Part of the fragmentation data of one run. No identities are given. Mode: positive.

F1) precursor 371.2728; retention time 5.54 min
(81.068 5) | (93.067 5) | (95.084 5) | (105.068 7) | (107.085 5) | (109.102 6) | (111.080 5) | (119.084 5) | (121.099 8) | (123.079 7) | (125.094 7) | (133.101 6) | (137.094 6) | (147.041 16) | (147.117 4) | (149.058 7) | (149.127 4) | (151.110 4) | (155.104 4) | (161.130 5) | (163.107 5) | (245.068 11) | (263.077 9) | (301.168 5) | (353.193 5) | (369.192 5) | (369.256 14) | (371.272 100)

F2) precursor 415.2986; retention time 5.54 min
(95.084 3) | (105.067 2) | (107.084 2) | (109.099 2) | (123.079 2) | (123.115 2) | (125.093 2) | (133.100 2) | (135.076 1) | (139.074 1) | (145.101 1) | (147.115 3) | (149.132 1) | (153.089 2) | (163.112 1) | (180.098 3) | (209.115 2) | (233.070 2) | (245.064 2) | (263.078 2) | (353.188 2) | (371.208 2) | (385.183 2) | (389.221 2) | (413.190 2) | (413.228 5) | (413.281 11) | (415.299 100)

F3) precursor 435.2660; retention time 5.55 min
(95.084 3) | (109.099 3) | (125.094 5) | (137.045 5) | (137.097 2) | (147.115 2) | (149.094 3) | (151.071 3) | (151.109 3) | (161.095 2) | (180.100 4) | (191.104 3) | (211.095 3) | (223.091 3) | (233.076 2) | (245.067 7) | (247.131 3) | (253.114 2) | (263.079 6) | (291.155 4) | (308.222 5) | (351.172 6) | (415.207 3) | (417.260 3) | (432.242 8) | (433.152 2) | (433.252 90) | (435.267 100)

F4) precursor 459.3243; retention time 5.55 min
(99.042 1) | (107.082 1) | (109.101 1) | (119.084 1) | (123.078 2) | (125.094 2) | (133.100 1) | (139.073 1) | (147.079 1) | (147.114 1) | (149.094 2) | (151.073 1) | (151.109 1) | (157.098 1) | (161.093 1) | (163.113 1) | (169.083 1) | (189.106 1) | (209.116 1) | (233.075 2) | (245.067 1) | (245.134 1) | (263.078 1) | (319.145 1) | (457.217 3) | (457.255 5) | (457.309 12) | (459.324 100)

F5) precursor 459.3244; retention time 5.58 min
(81.070 1) | (95.084 2) | (109.064 1) | (125.094 2) | (131.082 2) | (133.099 2) | (135.115 1) | (149.095 1) | (151.074 1) | (151.112 1) | (165.092 1) | (173.100 1) | (181.119 1) | (189.110 1) | (227.122 3) | (229.077 1) | (245.068 1) | (245.135 1) | (259.084 1) | (261.109 2) | (263.076 2) | (275.163 2) | (369.190 2) | (399.148 1) | (444.276 2) | (457.254 6) | (457.312 18) | (459.325 100)

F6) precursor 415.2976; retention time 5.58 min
(133.099 2) | (263.077 2) | (413.262 100) | (415.298 54)

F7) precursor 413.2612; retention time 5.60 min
(107.084 1) | (109.099 1) | (121.100 1) | (133.099 1) | (145.098 1) | (147.116 1) | (149.129 1) | (173.130 1) | (215.175 1) | (245.069 1) | (309.254 1) | (310.257 1) | (355.260 2) | (356.264 1) | (392.245 1) | (392.747 2) | (393.243 1) | (401.249 1) | (401.749 2) | (410.256 1) | (411.220 1) | (411.252 1) | (413.262 100)

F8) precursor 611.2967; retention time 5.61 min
(111.079 1) | (125.094 2) | (157.085 1) | (171.101 1) | (175.094 1) | (189.109 2) | (197.076 3) | (211.092 6) | (212.096 1) | (213.109 2) | (225.108 1) | (227.125 4) | (228.129 1) | (355.258 1) | (373.271 1) | (401.214 2) | (402.215 1) | (413.259 1) | (415.227 1) | (423.194 19) | (424.199 5) | (425.199 1) | (437.210 9) | (438.213 3) | (441.195 1) | (608.342 1) | (609.322 4) | (611.298 100)

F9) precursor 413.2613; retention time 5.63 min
(95.084 1) | (107.085 1) | (109.099 1) | (119.082 1) | (125.095 1) | (133.100 1) | (145.099 1) | (147.114 1) | (148.117 1) | (149.093 1) | (149.130 1) | (159.114 1) | (167.105 1) | (175.109 1) | (199.147 1) | (309.254 1) | (337.250 1) | (355.258 2) | (356.264 1) | (357.265 1) | (392.247 1) | (392.745 2) | (393.246 1) | (401.247 2) | (401.751 2) | (411.220 1) | (411.259 1) | (413.262 100)

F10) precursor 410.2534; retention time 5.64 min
(95.084 6) | (107.084 6) | (109.099 7) | (121.099 6) | (133.099 7) | (145.099 31) | (147.114 12) | (149.130 16) | (159.115 9) | (199.145 15) | (201.161 9) | (213.160 10) | (215.176 17) | (227.176 6) | (245.152 8) | (309.254 100) | (310.257 20) | (319.238 9) | (327.262 6) | (337.248 30) | (338.252 8) | (355.259 86) | (356.263 20) | (373.270 20) | (392.243 13) | (392.744 10) | (401.250 17) | (401.750 13)

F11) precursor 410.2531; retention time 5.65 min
(107.084 7) | (109.099 6) | (133.099 8) | (135.115 6) | (145.099 34) | (147.114 13) | (149.130 14) | (159.115 8) | (161.132 7) | (163.146 7) | (199.145 12) | (201.161 13) | (213.161 12) | (215.177 19) | (227.141 6) | (227.177 7) | (245.153 8) | (309.254 100) | (310.258 21) | (319.237 8) | (337.249 28) | (355.258 85) | (356.263 18) | (373.270 20) | (392.245 16) | (392.748 10) | (401.250 18) | (401.749 11)

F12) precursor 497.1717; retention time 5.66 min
(109.099 1) | (125.095 1) | (129.050 3) | (133.085 2) | (141.088 1) | (145.099 2) | (149.095 1) | (165.091 1) | (167.104 1) | (233.075 24) | (234.078 3) | (261.108 2) | (277.064 9) | (278.070 1) | (283.175 1) | (305.095 1) | (309.254 1) | (355.258 1) | (375.137 2) | (381.090 23) | (382.092 5) | (431.256 1) | (447.237 2) | (466.245 1) | (494.277 2) | (494.310 2) | (495.287 5) | (497.172 100)

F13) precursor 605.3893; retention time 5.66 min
(189.108 14) | (227.124 27) | (228.127 13) | (261.104 12) | (309.254 37) | (337.246 13) | (355.257 40) | (365.131 15) | (373.270 17) | (392.245 33) | (392.746 18) | (400.241 35) | (400.743 22) | (401.249 80) | (401.750 43) | (402.255 11) | (409.246 100) | (409.748 50) | (410.252 45) | (410.756 26) | (418.250 40) | (418.754 24) | (426.246 32) | (426.751 17) | (445.222 36) | (447.236 22) | (603.347 50) | (605.381 55)

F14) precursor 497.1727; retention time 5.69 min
(89.058 2) | (95.084 1) | (107.085 1) | (123.078 2) | (125.095 2) | (129.050 8) | (133.082 2) | (133.097 2) | (147.115 2) | (149.093 2) | (153.088 2) | (183.099 1) | (195.097 1) | (233.076 11) | (234.079 2) | (261.105 4) | (263.075 2) | (277.065 21) | (278.070 4) | (375.137 8) | (376.140 3) | (381.090 10) | (382.092 3) | (444.309 2) | (445.221 3) | (494.306 3) | (495.285 8) | (497.173 100)

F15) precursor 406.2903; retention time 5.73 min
(95.083 6) | (107.084 6) | (109.100 11) | (119.083 12) | (145.099 23) | (147.115 55) | (148.118 6) | (159.116 6) | (161.093 7) | (161.129 8) | (165.125 11) | (197.128 6) | (199.147 9) | (211.145 8) | (213.161 14) | (229.155 7) | (243.135 8) | (307.235 9) | (325.248 100) | (326.252 30) | (335.234 22) | (353.242 38) | (354.251 9) | (371.253 86) | (372.256 17) | (403.239 8) | (404.219 9) | (404.237 9)

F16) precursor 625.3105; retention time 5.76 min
(189.110 2) | (211.091 8) | (227.125 6) | (393.965 3) | (415.227 2) | (415.966 2) | (437.209 28) | (438.210 6) | (455.981 2) | (475.987 3) | (477.983 4) | (539.999 12) | (558.009 5) | (622.021 100) | (623.024 25) | (623.325 2) | (625.312 92)

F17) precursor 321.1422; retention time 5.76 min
(81.068 4) | (83.084 4) | (97.100 9) | (107.084 7) | (123.116 5) | (125.095 14) | (171.030 10) | (183.030 4) | (189.041 22) | (189.111 5) | (201.040 6) | (207.052 8) | (207.101 3) | (209.047 16) | (215.022 4) | (215.057 4) | (227.056 43) | (228.057 4) | (231.049 4) | (233.064 3) | (245.066 100) | (246.070 9) | (263.076 71) | (264.082 8) | (281.087 4) | (301.093 7) | (319.101 6) | (319.181 6)

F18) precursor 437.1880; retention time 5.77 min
(107.082 1) | (109.099 1) | (119.083 2) | (121.037 2) | (121.098 1) | (133.098 1) | (135.078 1) | (245.069 1) | (247.082 1) | (263.077 2) | (303.115 2) | (351.175 1) | (353.194 3) | (369.190 3) | (371.207 3) | (417.264 2) | (434.252 4) | (435.265 55) | (437.188 100)

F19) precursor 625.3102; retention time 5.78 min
(189.109 2) | (211.090 8) | (227.124 6) | (393.965 3) | (415.226 2) | (415.967 2) | (437.209 28) | (438.212 7) | (455.981 2) | (475.986 3) | (477.982 5) | (539.999 12) | (541.001 2) | (558.008 5) | (622.020 99) | (623.023 24) | (625.311 100)

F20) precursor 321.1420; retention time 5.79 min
(81.069 3) | (83.084 5) | (97.099 11) | (107.084 6) | (125.094 12) | (133.098 3) | (135.077 4) | (153.021 3) | (171.032 10) | (171.098 3) | (189.040 15) | (189.111 4) | (191.038 3) | (201.039 4) | (207.049 5) | (209.046 13) | (215.020 4) | (215.057 3) | (227.056 36) | (228.059 3) | (231.049 4) | (245.066 100) | (246.069 7) | (263.077 66) | (264.079 6) | (301.090 6) | (319.102 3) | (319.184 4)

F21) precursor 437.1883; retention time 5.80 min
(97.099 2) | (119.082 2) | (229.071 3) | (231.089 2) | (245.067 4) | (247.082 6) | (261.101 2) | (263.075 3) | (335.184 2) | (351.177 5) | (353.192 4) | (365.158 3) | (369.188 10) | (370.196 3) | (371.206 5) | (417.272 2) | (434.254 6) | (435.265 100) | (437.188 80)

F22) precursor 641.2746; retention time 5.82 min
(125.094 5) | (189.111 7) | (227.124 70) | (228.127 10) | (245.065 14) | (263.076 30) | (264.078 5) | (277.095 3) | (293.212 3) | (301.089 10) | (319.105 3) | (324.134 3) | (331.183 8) | (335.213 12) | (337.100 9) | (337.231 7) | (397.150 6) | (415.161 13) | (453.173 81) | (454.176 21) | (455.179 4) | (457.170 5) | (467.188 4) | (471.184 48) | (472.187 11) | (638.368 9) | (639.343 20) | (641.277 100)

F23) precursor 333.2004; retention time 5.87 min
(93.068 7) | (95.084 7) | (105.032 34) | (105.067 5) | (107.083 6) | (109.061 4) | (109.101 7) | (133.098 5) | (135.116 4) | (149.009 5) | (149.057 100) | (150.062 15) | (173.050 5) | (199.061 6) | (207.053 4) | (215.020 6) | (217.073 5) | (229.072 6) | (231.086 7) | (245.067 5) | (247.082 12) | (259.080 5) | (263.074 6) | (273.094 6) | (277.094 6) | (285.099 10) | (331.182 21) | (333.198 42)

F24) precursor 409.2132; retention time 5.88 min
(95.083 12) | (105.066 6) | (107.083 12) | (111.078 8) | (123.042 8) | (123.078 11) | (125.093 8) | (127.110 8) | (131.083 6) | (133.099 9) | (135.080 7) | (147.115 11) | (173.128 6) | (201.150 12) | (207.093 8) | (209.075 49) | (217.065 7) | (245.067 11) | (247.083 6) | (249.143 19) | (263.073 11) | (265.133 6) | (353.192 10) | (369.186 10) | (371.199 6) | (389.221 6) | (407.236 84) | (409.214 100)

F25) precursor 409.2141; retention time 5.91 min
(81.068 13) | (95.084 9) | (105.069 10) | (109.100 10) | (123.081 11) | (127.108 8) | (131.082 14) | (133.099 12) | (145.100 9) | (147.116 12) | (149.094 10) | (151.108 12) | (159.113 10) | (201.149 10) | (209.075 28) | (227.052 10) | (231.050 10) | (245.068 16) | (247.077 25) | (249.059 9) | (249.141 46) | (250.148 9) | (257.045 11) | (263.076 13) | (406.226 15) | (407.234 100) | (407.271 34) | (409.214 60)

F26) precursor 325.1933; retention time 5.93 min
(81.069 10) | (93.068 7) | (95.048 5) | (95.083 10) | (97.062 7) | (99.080 6) | (105.031 86) | (106.034 8) | (107.084 6) | (109.098 8) | (119.083 7) | (135.078 9) | (137.093 6) | (147.079 6) | (149.057 100) | (150.063 10) | (151.106 6) | (155.104 7) | (178.998 12) | (190.948 7) | (197.007 18) | (199.040 16) | (201.035 5) | (207.047 5) | (215.020 24) | (225.056 14) | (267.049 6) | (285.062 7)

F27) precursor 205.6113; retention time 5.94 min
(56.964 5) | (77.037 17) | (95.047 26) | (105.033 100) | (106.036 13) | (116.999 5) | (150.980 7) | (157.016 4) | (160.988 24) | (161.995 4) | (165.991 4) | (168.989 3) | (178.998 66) | (180.001 6) | (181.006 3) | (184.002 6) | (197.008 88) | (198.012 11) | (199.062 4)

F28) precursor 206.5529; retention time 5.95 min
(77.037 12) | (95.047 20) | (105.032 100) | (105.069 3) | (106.035 6) | (116.998 3) | (160.987 23) | (178.998 53) | (180.003 4) | (184.000 4) | (197.008 89) | (198.011 4) | (199.043 6)

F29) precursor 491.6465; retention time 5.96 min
(105.031 41) | (106.035 4) | (149.057 65) | (150.060 7) | (160.988 2) | (178.998 5) | (197.008 8) | (215.018 10) | (267.049 7) | (273.073 3) | (285.059 9) | (334.090 100) | (335.093 14) | (336.087 2) | (345.058 3) | (371.073 15) | (372.077 3) | (389.083 9) | (475.098 34) | (476.101 9) | (477.103 2)

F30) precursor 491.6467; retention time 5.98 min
(105.031 44) | (106.035 4) | (149.056 68) | (150.060 7) | (160.988 3) | (178.998 5) | (197.008 8) | (215.018 11) | (267.049 8) | (273.073 3) | (285.059 9) | (334.090 100) | (335.093 13) | (336.088 2) | (345.058 4) | (371.074 15) | (372.076 3) | (389.083 10) | (390.086 2) | (475.098 35) | (476.101 10) | (477.103 2)

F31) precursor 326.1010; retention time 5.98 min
(77.037 2) | (95.047 5) | (105.031 84) | (106.034 6) | (149.057 100) | (150.060 10) | (181.032 5) | (199.041 15) | (200.043 2) | (201.039 3) | (207.046 4) | (225.056 10) | (303.064 7)

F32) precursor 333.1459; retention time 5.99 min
(105.031 38) | (106.035 3) | (149.057 100) | (150.060 13) | (178.998 4) | (197.009 7) | (215.018 10)

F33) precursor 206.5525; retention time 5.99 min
(77.037 13) | (95.047 24) | (105.032 100) | (106.034 6) | (117.000 7) | (147.983 4) | (160.989 24) | (168.988 5) | (178.999 65) | (180.002 5) | (184.001 4) | (197.008 99) | (198.007 6) | (199.041 5)

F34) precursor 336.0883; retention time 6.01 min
(77.037 4) | (95.047 6) | (105.031 100) | (106.035 10) | (149.056 92) | (150.060 19) | (151.062 5) | (160.988 13) | (178.998 27) | (180.002 2) | (197.008 46) | (198.011 3) | (215.018 70) | (216.021 4) | (233.028 4) | (267.049 7) | (285.059 9)

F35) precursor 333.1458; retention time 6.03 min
(105.031 41) | (106.035 4) | (149.057 100) | (150.060 12) | (160.988 2) | (178.998 5) | (197.008 8) | (215.018 11)

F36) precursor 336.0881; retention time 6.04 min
(77.037 4) | (95.047 6) | (105.031 100) | (106.034 9) | (149.057 85) | (150.060 12) | (151.062 4) | (160.988 13) | (178.998 25) | (197.008 46) | (198.011 3) | (215.018 68) | (216.021 4) | (233.029 4) | (267.049 8) | (285.059 10)

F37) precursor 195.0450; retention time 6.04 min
(56.963 8) | (77.037 10) | (95.047 37) | (95.084 8) | (105.034 100) | (107.047 8) | (116.999 18) | (135.041 10) | (160.988 24) | (178.998 54) | (180.003 11)

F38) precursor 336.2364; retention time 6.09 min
(81.068 18) | (95.084 42) | (97.098 20) | (105.031 100) | (109.099 31) | (119.085 15) | (121.098 20) | (123.114 20) | (133.099 20) | (147.113 15) | (149.057 73) | (150.060 23) | (151.069 15) | (151.107 14) | (178.996 14) | (197.009 25) | (215.018 39) | (217.069 22) | (229.071 25) | (231.088 32) | (245.063 31) | (247.079 41) | (247.119 16) | (263.075 23) | (265.128 20) | (285.059 14) | (319.191 19) | (325.200 24)

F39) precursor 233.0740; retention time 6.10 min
(98.974 16) | (131.001 24) | (149.009 33) | (153.021 32) | (155.040 16) | (163.024 12) | (167.020 18) | (171.030 66) | (175.095 11) | (178.998 22) | (183.032 13) | (185.046 16) | (189.039 93) | (193.031 12) | (197.045 12) | (199.060 10) | (201.039 26) | (207.050 16) | (209.042 34) | (215.018 23) | (215.055 12) | (217.042 10) | (217.071 25) | (219.089 12) | (227.055 100) | (228.056 20) | (229.069 23) | (231.049 11)

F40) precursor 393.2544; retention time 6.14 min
(95.083 2) | (105.067 2) | (121.098 2) | (125.093 2) | (126.095 2) | (149.057 2) | (187.142 2) | (227.056 3) | (227.124 2) | (229.069 2) | (243.085 3) | (245.065 4) | (245.133 2) | (247.080 7) | (261.098 5) | (263.076 7) | (301.094 2) | (309.168 3) | (317.172 2) | (335.180 4) | (353.191 3) | (355.209 7) | (371.200 2) | (373.220 9) | (374.224 2) | (391.202 4) | (391.237 13) | (393.254 100)

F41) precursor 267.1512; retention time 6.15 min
(95.085 4) | (105.043 9) | (105.067 4) | (111.078 4) | (123.042 3) | (123.076 3) | (125.019 7) | (139.002 3) | (160.990 3) | (163.026 5) | (178.998 10) | (191.052 7) | (195.095 3) | (197.009 11) | (199.062 3) | (209.083 3) | (215.019 14) | (217.035 3) | (217.073 3) | (219.053 3) | (231.085 3) | (245.062 7) | (249.142 23) | (261.102 4) | (265.136 8) | (267.152 100)

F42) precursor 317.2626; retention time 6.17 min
(69.069 3) | (79.053 4) | (81.068 8) | (83.083 5) | (91.052 4) | (93.068 5) | (95.083 14) | (97.099 6) | (105.031 41) | (105.068 3) | (106.034 3) | (107.083 3) | (109.099 13) | (119.082 5) | (121.098 3) | (123.114 5) | (125.095 4) | (127.110 4) | (133.097 7) | (135.114 6) | (137.092 4) | (137.130 3) | (141.125 4) | (147.113 6) | (149.057 100) | (150.060 11) | (155.141 5) | (161.131 4)

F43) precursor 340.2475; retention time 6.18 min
(81.067 19) | (95.083 29) | (105.031 100) | (121.026 29) | (125.091 19) | (149.058 17) | (160.987 19) | (163.072 93) | (163.108 18) | (178.997 20) | (197.009 43) | (215.017 81) | (227.058 45) | (229.069 19) | (235.084 15) | (243.082 18) | (245.065 92) | (247.080 25) | (251.077 16) | (257.102 21) | (263.073 50) | (283.042 17) | (283.081 31) | (285.059 23) | (301.093 42) | (338.102 62) | (338.235 64) | (340.250 58)

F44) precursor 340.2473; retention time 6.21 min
(79.053 12) | (81.068 12) | (93.067 23) | (95.082 22) | (105.031 67) | (109.098 17) | (121.025 13) | (121.097 9) | (135.114 13) | (151.109 12) | (163.072 52) | (178.999 9) | (197.008 11) | (209.043 9) | (215.017 10) | (229.070 12) | (233.062 10) | (245.065 21) | (247.079 14) | (249.058 9) | (263.074 12) | (301.087 10) | (313.161 10) | (331.169 9) | (337.197 15) | (338.100 73) | (338.235 53) | (340.247 100)

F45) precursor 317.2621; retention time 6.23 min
(69.068 2) | (81.068 7) | (83.083 6) | (93.067 3) | (95.047 2) | (95.083 12) | (97.099 3) | (105.031 35) | (106.035 3) | (107.083 5) | (109.099 10) | (119.083 3) | (121.099 6) | (123.114 5) | (133.097 5) | (135.114 4) | (141.125 5) | (147.114 4) | (149.056 100) | (149.130 3) | (150.059 8) | (151.063 2) | (155.141 3) | (161.130 3) | (245.064 3) | (261.095 3)

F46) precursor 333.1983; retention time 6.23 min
(81.068 3) | (83.084 4) | (95.084 3) | (105.032 39) | (106.032 3) | (109.101 5) | (119.084 3) | (137.096 3) | (141.125 3) | (149.057 100) | (149.129 3) | (150.060 15) | (197.007 4) | (205.069 4) | (211.059 3) | (215.020 3) | (215.055 6) | (229.072 12) | (231.081 5) | (233.066 11) | (243.079 3) | (245.061 3) | (247.081 16) | (249.057 4) | (261.095 3) | (263.074 3) | (331.175 5) | (333.196 18)

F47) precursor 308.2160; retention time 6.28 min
(71.085 4) | (80.050 5) | (81.067 8) | (91.053 6) | (95.083 6) | (97.097 5) | (105.068 5) | (122.057 10) | (125.094 7) | (135.080 5) | (150.125 5) | (164.104 94) | (165.108 7) | (178.120 10) | (191.101 7) | (192.134 100) | (193.135 5) | (229.072 5) | (233.063 4) | (244.200 6) | (245.065 9) | (260.192 6) | (262.213 7) | (279.141 4) | (288.191 13) | (290.202 7) | (293.204 11) | (306.201 7)

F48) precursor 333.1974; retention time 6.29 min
(77.037 3) | (105.031 31) | (106.035 3) | (109.099 3) | (111.079 3) | (121.101 3) | (123.115 3) | (131.084 3) | (133.100 4) | (135.113 4) | (145.098 3) | (149.057 100) | (150.061 13) | (165.089 3) | (197.009 3) | (211.061 3) | (213.044 3) | (215.020 4) | (215.055 4) | (217.074 5) | (229.069 9) | (233.068 4) | (245.066 3) | (247.082 16) | (248.085 3) | (309.121 3) | (331.179 6) | (333.197 24)

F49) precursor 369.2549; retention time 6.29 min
(71.083 10) | (79.054 14) | (81.068 30) | (91.052 10) | (93.067 29) | (95.084 24) | (99.078 17) | (105.067 24) | (107.083 21) | (109.098 23) | (119.083 15) | (121.099 26) | (131.082 13) | (133.097 14) | (135.114 39) | (147.113 18) | (149.130 14) | (151.109 79) | (153.125 19) | (161.130 38) | (163.107 18) | (165.124 13) | (179.139 100) | (245.066 13) | (277.209 47) | (367.197 11) | (367.239 14) | (369.254 51)

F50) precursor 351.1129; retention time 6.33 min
(67.053 3) | (81.067 4) | (91.051 7) | (95.047 6) | (105.039 3) | (105.066 4) | (107.082 6) | (119.048 4) | (119.082 3) | (131.081 4) | (135.077 4) | (149.095 3) | (151.109 10) | (159.111 4) | (165.086 4) | (165.124 5) | (227.053 5) | (229.068 6) | (243.086 3) | (245.066 3) | (277.206 5) | (293.168 4) | (311.185 7) | (329.195 7) | (333.209 3) | (349.190 12) | (349.230 8) | (351.114 100)

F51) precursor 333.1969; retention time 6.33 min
(95.084 3) | (105.031 39) | (105.068 4) | (106.036 4) | (107.083 3) | (109.098 4) | (123.038 2) | (133.098 2) | (135.113 2) | (147.112 3) | (149.056 100) | (150.060 10) | (151.111 3) | (163.069 2) | (164.074 3) | (193.118 2) | (197.006 4) | (203.054 3) | (215.016 2) | (233.066 5) | (243.087 2) | (245.065 7) | (247.080 3) | (259.082 4) | (263.077 2) | (313.163 4) | (331.181 27) | (333.196 30)

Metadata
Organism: Homo sapiens
Acquired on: impact
This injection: material: feces; clinical group: healthy; method: C18 reverse phase, positive ESI, Bruker Maxis Impact; extract: methanol-water (1:1)
Data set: SEED Grants - - Fecal
